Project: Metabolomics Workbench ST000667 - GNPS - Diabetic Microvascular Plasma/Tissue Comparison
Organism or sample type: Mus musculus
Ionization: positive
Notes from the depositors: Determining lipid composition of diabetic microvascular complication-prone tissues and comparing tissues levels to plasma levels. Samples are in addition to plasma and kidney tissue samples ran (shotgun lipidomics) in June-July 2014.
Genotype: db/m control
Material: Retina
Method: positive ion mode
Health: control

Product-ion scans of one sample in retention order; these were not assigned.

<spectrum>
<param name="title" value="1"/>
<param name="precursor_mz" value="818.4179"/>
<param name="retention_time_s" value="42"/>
<moz>415.210 432.239 387.176 818.409 442.265 443.267 119.085 281.139 633.566 376.257 404.212 135.079 267.120 414.229 404.194 295.123 453.172 355.070</moz>
<intensity>1.000 0.602 0.188 0.179 0.131 0.098 0.093 0.086 0.060 0.055 0.043 0.038 0.035 0.032 0.025 0.023 0.023 0.020</intensity>
</spectrum>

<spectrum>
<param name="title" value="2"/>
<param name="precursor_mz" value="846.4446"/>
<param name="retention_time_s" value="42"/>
<moz>415.210 432.239 846.444 119.085 281.139 432.303 135.081 295.121</moz>
<intensity>1.000 0.494 0.243 0.093 0.060 0.028 0.024 0.022</intensity>
</spectrum>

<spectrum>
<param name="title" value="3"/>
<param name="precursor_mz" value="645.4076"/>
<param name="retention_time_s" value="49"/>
<moz>645.408 230.248 231.252 59.064 451.308 479.175 450.307 524.951 87.044 253.094</moz>
<intensity>1.000 0.260 0.114 0.093 0.063 0.030 0.025 0.008 0.006 0.005</intensity>
</spectrum>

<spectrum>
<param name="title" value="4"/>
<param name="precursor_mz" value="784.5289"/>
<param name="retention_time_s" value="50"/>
<moz>376.259 393.285 392.253 784.527 767.508 308.193 374.254</moz>
<intensity>1.000 0.727 0.447 0.161 0.143 0.024 0.022</intensity>
</spectrum>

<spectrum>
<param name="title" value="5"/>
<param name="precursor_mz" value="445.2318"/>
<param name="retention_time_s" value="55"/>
<moz>445.233 59.062 384.942 195.035 296.993 344.238 428.293 338.865 428.273 314.999 340.990 362.929 341.016 324.932 358.990 298.962 339.019 322.905 297.022 116.970 384.921 340.971</moz>
<intensity>1.000 0.521 0.200 0.158 0.155 0.154 0.144 0.128 0.120 0.086 0.085 0.070 0.068 0.067 0.066 0.064 0.051 0.033 0.032 0.023 0.018 0.017</intensity>
</spectrum>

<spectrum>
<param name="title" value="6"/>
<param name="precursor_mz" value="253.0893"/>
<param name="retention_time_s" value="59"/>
<moz>195.036 116.968 59.063 253.090 134.978 88.938 114.951 152.989</moz>
<intensity>1.000 0.953 0.441 0.110 0.086 0.055 0.035 0.027</intensity>
</spectrum>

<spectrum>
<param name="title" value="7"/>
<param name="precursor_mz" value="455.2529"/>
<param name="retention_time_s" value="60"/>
<moz>394.996 455.247 288.946 256.976 375.004 261.107 412.987 335.053 294.951 232.978 374.985 332.862 251.010</moz>
<intensity>1.000 0.964 0.190 0.179 0.162 0.135 0.114 0.102 0.096 0.085 0.054 0.051 0.044</intensity>
</spectrum>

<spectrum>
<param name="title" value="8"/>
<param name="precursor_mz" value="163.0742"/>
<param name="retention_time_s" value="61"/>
<moz>105.034 163.073 77.040 91.059 53.039 145.077</moz>
<intensity>1.000 0.588 0.576 0.073 0.056 0.031</intensity>
</spectrum>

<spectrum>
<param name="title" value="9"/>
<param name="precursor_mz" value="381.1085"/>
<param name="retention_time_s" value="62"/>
<moz>260.958 172.943 238.997 214.956 260.980 258.985 261.033 200.972 216.937 321.011 278.926 279.006 278.971 320.994 130.933</moz>
<intensity>1.000 0.799 0.626 0.535 0.327 0.326 0.262 0.258 0.179 0.145 0.135 0.135 0.101 0.073 0.046</intensity>
</spectrum>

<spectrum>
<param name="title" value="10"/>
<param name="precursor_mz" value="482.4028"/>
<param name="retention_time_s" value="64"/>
<moz>283.171 482.398 385.289 465.369 133.084 465.232 195.034</moz>
<intensity>1.000 0.908 0.382 0.360 0.220 0.180 0.039</intensity>
</spectrum>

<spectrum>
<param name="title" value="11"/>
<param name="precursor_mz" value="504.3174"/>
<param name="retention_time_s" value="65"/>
<moz>407.339 424.364 354.990 239.141 504.323 221.149 257.247</moz>
<intensity>1.000 0.863 0.142 0.136 0.127 0.075 0.061</intensity>
</spectrum>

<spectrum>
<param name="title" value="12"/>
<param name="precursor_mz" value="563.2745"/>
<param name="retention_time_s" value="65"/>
<moz>563.278 59.061 442.935 338.894 276.942 59.071 378.926</moz>
<intensity>1.000 0.202 0.121 0.079 0.048 0.033 0.028</intensity>
</spectrum>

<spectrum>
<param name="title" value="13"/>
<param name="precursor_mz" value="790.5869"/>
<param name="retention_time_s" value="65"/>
<moz>790.581 605.554 693.474 117.090 175.130</moz>
<intensity>1.000 0.811 0.129 0.047 0.043</intensity>
</spectrum>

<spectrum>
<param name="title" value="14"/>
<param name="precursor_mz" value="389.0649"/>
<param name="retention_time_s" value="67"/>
<moz>195.036 116.968 371.055 389.064 134.979 152.989</moz>
<intensity>1.000 0.356 0.219 0.105 0.043 0.027</intensity>
</spectrum>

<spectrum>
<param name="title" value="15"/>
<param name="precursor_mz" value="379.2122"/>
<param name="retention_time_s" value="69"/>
<moz>214.952 232.961 258.939 172.946 149.021 379.210 256.966 318.968 275.022 361.279 196.946 276.975 274.915 275.007 217.942 198.968 154.929 59.062 298.950 274.892 252.921 154.936</moz>
<intensity>1.000 0.484 0.379 0.203 0.199 0.141 0.131 0.129 0.120 0.103 0.102 0.090 0.090 0.090 0.080 0.077 0.068 0.056 0.047 0.030 0.029 0.023</intensity>
</spectrum>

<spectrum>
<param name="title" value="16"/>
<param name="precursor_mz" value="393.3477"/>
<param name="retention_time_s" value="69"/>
<moz>376.258 393.348 302.182 292.205 320.262 293.186 209.124</moz>
<intensity>1.000 0.174 0.055 0.044 0.037 0.032 0.028</intensity>
</spectrum>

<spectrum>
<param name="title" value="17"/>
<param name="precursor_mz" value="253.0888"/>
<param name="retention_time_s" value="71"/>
<moz>195.035 116.967 59.063 253.089 134.979 114.950 88.940 152.993</moz>
<intensity>1.000 0.636 0.485 0.137 0.062 0.045 0.042 0.025</intensity>
</spectrum>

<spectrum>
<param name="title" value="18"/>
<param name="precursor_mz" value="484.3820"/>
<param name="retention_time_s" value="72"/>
<moz>484.380 411.264 467.363 355.204 231.073 327.193 411.242 133.086 175.017 424.150 370.024 301.947 85.108 89.060</moz>
<intensity>1.000 0.730 0.595 0.262 0.214 0.208 0.162 0.120 0.119 0.079 0.074 0.050 0.027 0.018</intensity>
</spectrum>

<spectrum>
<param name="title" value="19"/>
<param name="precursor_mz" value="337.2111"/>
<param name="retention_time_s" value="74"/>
<moz>59.063 216.948 337.214 279.097 256.965 274.968 201.048 174.923 216.960 234.955 98.973 295.045</moz>
<intensity>1.000 0.249 0.228 0.134 0.122 0.076 0.065 0.051 0.034 0.029 0.027 0.026</intensity>
</spectrum>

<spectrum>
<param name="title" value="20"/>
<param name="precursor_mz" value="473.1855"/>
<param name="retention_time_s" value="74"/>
<moz>195.033 116.966 390.970 134.984</moz>
<intensity>1.000 0.157 0.090 0.026</intensity>
</spectrum>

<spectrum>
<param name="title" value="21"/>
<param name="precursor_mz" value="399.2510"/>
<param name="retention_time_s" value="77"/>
<moz>399.247 299.162 199.072 338.963 256.964 174.933 214.948 101.096 143.011 59.060 356.979 299.142 125.000 57.068 98.974</moz>
<intensity>1.000 0.332 0.239 0.212 0.211 0.074 0.066 0.045 0.036 0.029 0.028 0.026 0.017 0.011 0.007</intensity>
</spectrum>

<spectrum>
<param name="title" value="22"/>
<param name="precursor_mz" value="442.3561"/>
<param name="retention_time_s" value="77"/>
<moz>442.347 440.925 441.953</moz>
<intensity>1.000 0.102 0.051</intensity>
</spectrum>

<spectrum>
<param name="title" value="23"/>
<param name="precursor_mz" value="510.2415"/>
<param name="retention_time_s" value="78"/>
<moz>493.210 375.132 510.237 415.171 415.148 256.960 389.914 83.051 119.086 407.927</moz>
<intensity>1.000 0.254 0.150 0.075 0.054 0.043 0.026 0.024 0.022 0.020</intensity>
</spectrum>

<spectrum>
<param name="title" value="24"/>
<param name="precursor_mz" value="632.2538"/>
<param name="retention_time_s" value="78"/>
<moz>573.178 615.223 495.133 455.100 632.250 377.052 119.086</moz>
<intensity>1.000 0.470 0.253 0.172 0.134 0.104 0.045</intensity>
</spectrum>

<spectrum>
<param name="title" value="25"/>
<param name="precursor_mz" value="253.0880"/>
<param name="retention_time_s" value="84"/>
<moz>195.036 116.968 59.063 253.088 134.978 114.952 88.937 152.990</moz>
<intensity>1.000 0.687 0.403 0.139 0.070 0.038 0.036 0.031</intensity>
</spectrum>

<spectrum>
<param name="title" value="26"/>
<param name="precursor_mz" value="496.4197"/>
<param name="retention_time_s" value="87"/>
<moz>184.072 496.416 283.173 478.333 133.085 125.000 216.948 177.108 89.062 479.396 479.300 86.097</moz>
<intensity>1.000 0.234 0.181 0.093 0.039 0.034 0.033 0.030 0.030 0.026 0.024 0.022</intensity>
</spectrum>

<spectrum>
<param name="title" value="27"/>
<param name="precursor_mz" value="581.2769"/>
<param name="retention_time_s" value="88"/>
<moz>581.273 398.925 416.972 195.036 434.980 414.925 59.063 461.168 354.907 498.927 461.182 416.912 386.052 520.987 461.199 414.941 381.010 352.915</moz>
<intensity>1.000 0.304 0.148 0.121 0.113 0.111 0.106 0.097 0.082 0.073 0.070 0.067 0.064 0.025 0.023 0.022 0.021 0.020</intensity>
</spectrum>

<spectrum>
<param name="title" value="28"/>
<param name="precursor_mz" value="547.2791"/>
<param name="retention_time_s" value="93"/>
<moz>547.280 59.064 427.009 530.372 529.367 487.034 380.973 445.027 165.091 338.945 445.136 424.860 530.386 383.152 291.220 485.049 119.089 247.202 209.115 184.092 177.113 464.927</moz>
<intensity>1.000 0.179 0.044 0.042 0.037 0.031 0.028 0.027 0.021 0.020 0.017 0.017 0.016 0.014 0.014 0.013 0.013 0.013 0.012 0.011 0.011 0.009</intensity>
</spectrum>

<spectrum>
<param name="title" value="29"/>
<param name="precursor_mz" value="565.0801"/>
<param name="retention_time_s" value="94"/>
<moz>371.054 329.012 195.033 565.078 310.995 548.266 119.086 399.168 356.917 440.877 422.861 416.860 116.968 546.825 120.091 440.819 400.941 367.814</moz>
<intensity>1.000 0.255 0.184 0.139 0.129 0.096 0.080 0.070 0.066 0.049 0.048 0.048 0.038 0.027 0.026 0.025 0.023 0.023</intensity>
</spectrum>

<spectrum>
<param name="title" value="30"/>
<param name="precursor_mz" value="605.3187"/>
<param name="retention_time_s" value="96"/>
<moz>605.327 411.035 524.982 59.064 485.019 356.889 544.991 464.952 440.946 412.920 217.017 396.950 217.024 500.800 482.950 456.989</moz>
<intensity>1.000 0.122 0.082 0.079 0.079 0.068 0.063 0.058 0.056 0.054 0.046 0.036 0.026 0.020 0.020 0.019</intensity>
</spectrum>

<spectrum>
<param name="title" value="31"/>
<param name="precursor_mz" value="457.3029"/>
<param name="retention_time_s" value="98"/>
<moz>396.984 457.299 336.961 296.296 256.965 234.896 294.946 314.986 216.948 354.975 374.961 59.062 276.944 392.952 292.919 399.254 232.985 333.001 293.013 377.008 274.975 396.932</moz>
<intensity>1.000 0.948 0.782 0.723 0.683 0.644 0.562 0.559 0.542 0.495 0.486 0.435 0.427 0.417 0.340 0.280 0.232 0.224 0.210 0.204 0.203 0.186</intensity>
</spectrum>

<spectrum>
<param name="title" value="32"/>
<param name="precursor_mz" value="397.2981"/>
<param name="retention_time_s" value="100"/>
<moz>256.965 216.954 397.302 274.976 276.974 380.211 271.150 150.026 379.299 277.026 336.965 314.983 295.038 149.022 234.959 338.959 380.290 356.971 338.937 337.028 195.035 276.942</moz>
<intensity>1.000 0.525 0.522 0.277 0.242 0.206 0.183 0.151 0.149 0.145 0.140 0.116 0.116 0.109 0.106 0.100 0.085 0.082 0.080 0.080 0.076 0.073</intensity>
</spectrum>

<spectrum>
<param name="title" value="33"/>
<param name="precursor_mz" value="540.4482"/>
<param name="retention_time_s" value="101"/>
<moz>327.205 437.196 523.228 367.198 523.430 195.032 177.107 133.083 89.063 89.073 341.187 263.145 89.057</moz>
<intensity>1.000 0.652 0.533 0.478 0.228 0.174 0.166 0.163 0.118 0.047 0.046 0.040 0.024</intensity>
</spectrum>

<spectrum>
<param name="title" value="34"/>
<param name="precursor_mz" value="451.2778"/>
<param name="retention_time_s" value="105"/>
<moz>407.187 390.972 390.990 195.033 243.003 232.969 59.065 214.957 451.283 408.980</moz>
<intensity>1.000 0.290 0.104 0.098 0.082 0.081 0.077 0.052 0.037 0.036</intensity>
</spectrum>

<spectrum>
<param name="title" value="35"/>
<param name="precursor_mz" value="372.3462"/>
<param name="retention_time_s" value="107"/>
<moz>372.348 283.262 355.110 295.228 59.061 247.056 196.044 165.071 355.321 337.286 227.170 59.071</moz>
<intensity>1.000 0.908 0.438 0.092 0.035 0.033 0.031 0.027 0.022 0.022 0.021 0.018</intensity>
</spectrum>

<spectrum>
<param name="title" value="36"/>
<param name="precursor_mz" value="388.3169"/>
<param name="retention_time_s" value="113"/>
<moz>371.230 388.321 129.058 59.063 371.318 371.212 147.060 328.212 241.188 327.940 259.187 111.044 259.197 89.059 133.085 326.213 57.072 371.200 195.036</moz>
<intensity>1.000 0.991 0.480 0.438 0.410 0.236 0.235 0.140 0.120 0.105 0.104 0.102 0.093 0.091 0.089 0.070 0.039 0.037 0.027</intensity>
</spectrum>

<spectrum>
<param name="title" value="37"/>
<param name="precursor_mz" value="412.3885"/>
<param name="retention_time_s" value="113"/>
<moz>412.393 59.062 218.024 293.003 217.017 232.984 395.256 149.022 307.950 377.296 395.244 292.000 250.991 232.074 100.115 352.037 149.132 292.984 97.097 150.031 64.980 352.068</moz>
<intensity>1.000 0.539 0.478 0.329 0.314 0.297 0.187 0.135 0.115 0.091 0.084 0.072 0.067 0.064 0.056 0.053 0.052 0.048 0.042 0.034 0.034 0.026</intensity>
</spectrum>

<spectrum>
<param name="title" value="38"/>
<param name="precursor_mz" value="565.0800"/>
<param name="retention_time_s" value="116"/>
<moz>371.055 195.035 329.011 565.078 268.953 310.993 353.043 372.969 116.964 398.949 504.944 483.178 295.007 442.876 380.861 184.076 440.884 417.155 286.964 505.222 382.928</moz>
<intensity>1.000 0.278 0.251 0.151 0.085 0.077 0.070 0.049 0.043 0.036 0.033 0.032 0.031 0.030 0.028 0.027 0.027 0.026 0.025 0.024 0.021</intensity>
</spectrum>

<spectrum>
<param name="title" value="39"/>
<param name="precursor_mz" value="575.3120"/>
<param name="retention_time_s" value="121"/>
<moz>575.312 59.063 533.344 532.337 391.015 473.272 195.033 184.077 274.959 452.225</moz>
<intensity>1.000 0.133 0.050 0.050 0.028 0.020 0.020 0.015 0.009 0.006</intensity>
</spectrum>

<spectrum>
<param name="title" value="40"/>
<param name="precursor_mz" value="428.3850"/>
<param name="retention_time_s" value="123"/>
<moz>428.381 59.063 309.280 307.974 393.341 369.207 369.222</moz>
<intensity>1.000 0.577 0.133 0.086 0.058 0.014 0.012</intensity>
</spectrum>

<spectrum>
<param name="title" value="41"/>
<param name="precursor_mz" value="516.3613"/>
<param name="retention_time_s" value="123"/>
<moz>516.359 457.290 413.264 104.112 161.018 327.294</moz>
<intensity>1.000 0.406 0.135 0.103 0.028 0.022</intensity>
</spectrum>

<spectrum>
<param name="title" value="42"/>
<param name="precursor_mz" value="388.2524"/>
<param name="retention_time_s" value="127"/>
<moz>388.252 59.063 371.231 371.314 129.055 147.066 177.113 259.192 241.178 111.044 328.079 267.961 327.199 133.083 327.931 286.910 370.277 353.198 353.244 195.040 89.062 328.005</moz>
<intensity>1.000 0.950 0.329 0.265 0.219 0.124 0.091 0.086 0.083 0.082 0.080 0.080 0.064 0.059 0.056 0.053 0.051 0.050 0.050 0.046 0.042 0.040</intensity>
</spectrum>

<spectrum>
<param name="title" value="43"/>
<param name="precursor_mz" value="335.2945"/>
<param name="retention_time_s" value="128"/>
<moz>335.291 195.029 256.969 195.034 215.025 116.969 256.992 59.061 98.975 149.027 81.079 274.971</moz>
<intensity>1.000 0.181 0.174 0.151 0.095 0.094 0.069 0.067 0.043 0.040 0.039 0.036</intensity>
</spectrum>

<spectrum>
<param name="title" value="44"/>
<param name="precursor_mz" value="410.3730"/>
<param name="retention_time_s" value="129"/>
<moz>410.372 59.062 149.023 393.224 279.156 167.033 261.144 115.076 121.028</moz>
<intensity>1.000 0.581 0.231 0.091 0.032 0.024 0.021 0.020 0.016</intensity>
</spectrum>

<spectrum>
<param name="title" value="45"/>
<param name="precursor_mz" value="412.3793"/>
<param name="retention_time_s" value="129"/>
<moz>412.381 59.064 218.023 217.017 353.183 250.993 311.012 395.254 352.037 292.999 232.977 353.935 291.971 87.045 149.023 148.887 83.093</moz>
<intensity>1.000 0.726 0.346 0.329 0.230 0.228 0.216 0.191 0.180 0.155 0.146 0.090 0.082 0.045 0.039 0.039 0.015</intensity>
</spectrum>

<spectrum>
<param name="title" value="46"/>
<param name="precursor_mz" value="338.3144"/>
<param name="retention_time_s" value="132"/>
<moz>59.062 338.319 280.094 216.958 195.037 321.272 217.957 149.061 149.019 277.951 216.944 116.970 202.048 201.049 191.033 172.946 158.013 279.092 98.981 130.902</moz>
<intensity>1.000 0.266 0.134 0.076 0.047 0.040 0.039 0.039 0.038 0.037 0.033 0.029 0.025 0.025 0.025 0.023 0.022 0.022 0.022 0.020</intensity>
</spectrum>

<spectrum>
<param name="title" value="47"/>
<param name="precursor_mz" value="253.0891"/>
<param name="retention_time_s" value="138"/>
<moz>195.037 116.968 59.063 253.092 134.979 114.952 88.938 152.989</moz>
<intensity>1.000 0.656 0.390 0.094 0.060 0.027 0.026 0.025</intensity>
</spectrum>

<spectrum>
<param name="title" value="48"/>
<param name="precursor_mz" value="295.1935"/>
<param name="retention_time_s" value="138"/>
<moz>295.193 237.082 195.036 116.967 134.980 56.967 278.134 221.120 72.967 71.951 59.065 277.227 259.213</moz>
<intensity>1.000 0.143 0.093 0.083 0.011 0.010 0.010 0.008 0.007 0.007 0.007 0.005 0.005</intensity>
</spectrum>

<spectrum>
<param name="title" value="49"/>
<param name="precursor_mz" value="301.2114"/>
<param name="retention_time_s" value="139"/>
<moz>301.210 180.979 241.034 238.991 198.243</moz>
<intensity>1.000 0.109 0.032 0.016 0.010</intensity>
</spectrum>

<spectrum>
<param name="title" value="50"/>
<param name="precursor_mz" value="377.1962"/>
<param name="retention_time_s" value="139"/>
<moz>377.198 256.962 317.187 274.976 295.200 317.150 98.977</moz>
<intensity>1.000 0.512 0.191 0.146 0.138 0.032 0.024</intensity>
</spectrum>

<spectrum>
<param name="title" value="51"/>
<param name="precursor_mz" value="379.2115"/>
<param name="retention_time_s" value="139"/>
<moz>149.022 184.993 214.957 379.213 124.942 217.016 319.202 124.116</moz>
<intensity>1.000 0.526 0.319 0.188 0.162 0.107 0.086 0.054</intensity>
</spectrum>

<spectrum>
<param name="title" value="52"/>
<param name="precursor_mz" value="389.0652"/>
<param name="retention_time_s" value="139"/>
<moz>195.035 116.969 371.056 389.064 134.979 329.006 152.989</moz>
<intensity>1.000 0.335 0.206 0.084 0.064 0.025 0.023</intensity>
</spectrum>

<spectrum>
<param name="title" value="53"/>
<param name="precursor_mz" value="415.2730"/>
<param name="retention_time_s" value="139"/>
<moz>295.194 313.203 355.214 373.226 331.216 98.976</moz>
<intensity>1.000 0.531 0.228 0.050 0.043 0.023</intensity>
</spectrum>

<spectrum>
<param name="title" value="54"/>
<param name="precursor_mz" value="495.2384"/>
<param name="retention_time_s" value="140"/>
<moz>495.235 435.223 239.000 295.196 301.217 217.028</moz>
<intensity>1.000 0.738 0.736 0.128 0.065 0.055</intensity>
</spectrum>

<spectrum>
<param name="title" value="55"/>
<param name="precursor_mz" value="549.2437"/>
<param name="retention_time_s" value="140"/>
<moz>489.218 232.987 507.253 250.993 293.001 507.224 311.019 146.874 549.240 250.978</moz>
<intensity>1.000 0.249 0.169 0.143 0.095 0.086 0.042 0.038 0.028 0.025</intensity>
</spectrum>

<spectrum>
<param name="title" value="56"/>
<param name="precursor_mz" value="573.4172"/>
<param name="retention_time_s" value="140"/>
<moz>453.181 573.420 471.194 195.037 513.198 256.966 513.180 453.102</moz>
<intensity>1.000 0.591 0.448 0.215 0.101 0.050 0.039 0.036</intensity>
</spectrum>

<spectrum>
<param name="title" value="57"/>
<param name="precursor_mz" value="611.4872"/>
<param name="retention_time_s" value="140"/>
<moz>295.194 551.431 313.205 356.068 569.469 355.209 551.250 355.232 569.431 293.013 490.225 417.206 551.472 489.218</moz>
<intensity>1.000 0.737 0.425 0.106 0.067 0.058 0.048 0.039 0.037 0.035 0.034 0.031 0.024 0.023</intensity>
</spectrum>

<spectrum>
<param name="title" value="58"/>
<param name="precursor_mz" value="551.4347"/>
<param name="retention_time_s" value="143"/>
<moz>551.438 295.194 491.222 433.074 447.097 240.233 449.169 217.015 195.033 447.187 473.113 357.307 413.312 184.074 431.118 411.048 509.137 313.199 431.191 313.216 510.198 491.150</moz>
<intensity>1.000 0.944 0.451 0.411 0.365 0.364 0.340 0.300 0.293 0.287 0.282 0.268 0.263 0.251 0.231 0.225 0.223 0.208 0.205 0.186 0.167 0.164</intensity>
</spectrum>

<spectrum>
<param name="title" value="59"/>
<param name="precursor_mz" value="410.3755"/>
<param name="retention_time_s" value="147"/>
<moz>149.022 410.374 393.227 59.062 357.232 261.148 71.088 113.130 375.296 279.159 115.076</moz>
<intensity>1.000 0.380 0.271 0.206 0.094 0.088 0.076 0.040 0.024 0.021 0.020</intensity>
</spectrum>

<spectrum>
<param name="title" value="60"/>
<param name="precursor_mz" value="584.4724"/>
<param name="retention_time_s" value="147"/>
<moz>584.468 371.225 195.035 133.083 311.291 389.064 196.039 390.072 177.109 526.381 89.058 116.968</moz>
<intensity>1.000 0.307 0.296 0.106 0.096 0.086 0.076 0.064 0.051 0.050 0.031 0.012</intensity>
</spectrum>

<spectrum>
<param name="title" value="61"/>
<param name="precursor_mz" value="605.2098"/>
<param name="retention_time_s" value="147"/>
<moz>605.209 217.020 411.047 436.898 59.064 374.848 440.950</moz>
<intensity>1.000 0.768 0.498 0.350 0.202 0.130 0.047</intensity>
</spectrum>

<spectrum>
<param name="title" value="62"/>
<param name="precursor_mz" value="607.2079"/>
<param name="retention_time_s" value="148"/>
<moz>607.204 371.060 59.064 546.904 458.993 195.039 354.949 500.922 547.356 520.925</moz>
<intensity>1.000 0.122 0.122 0.089 0.081 0.071 0.048 0.047 0.030 0.029</intensity>
</spectrum>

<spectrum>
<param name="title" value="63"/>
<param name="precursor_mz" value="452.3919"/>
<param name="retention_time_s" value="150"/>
<moz>239.149 133.087 435.377 271.930 392.302 177.114 89.063 417.308 417.202 59.061 59.068 195.132 125.093 393.105 89.057 317.192</moz>
<intensity>1.000 0.292 0.252 0.249 0.240 0.161 0.143 0.124 0.124 0.064 0.044 0.042 0.034 0.030 0.029 0.027</intensity>
</spectrum>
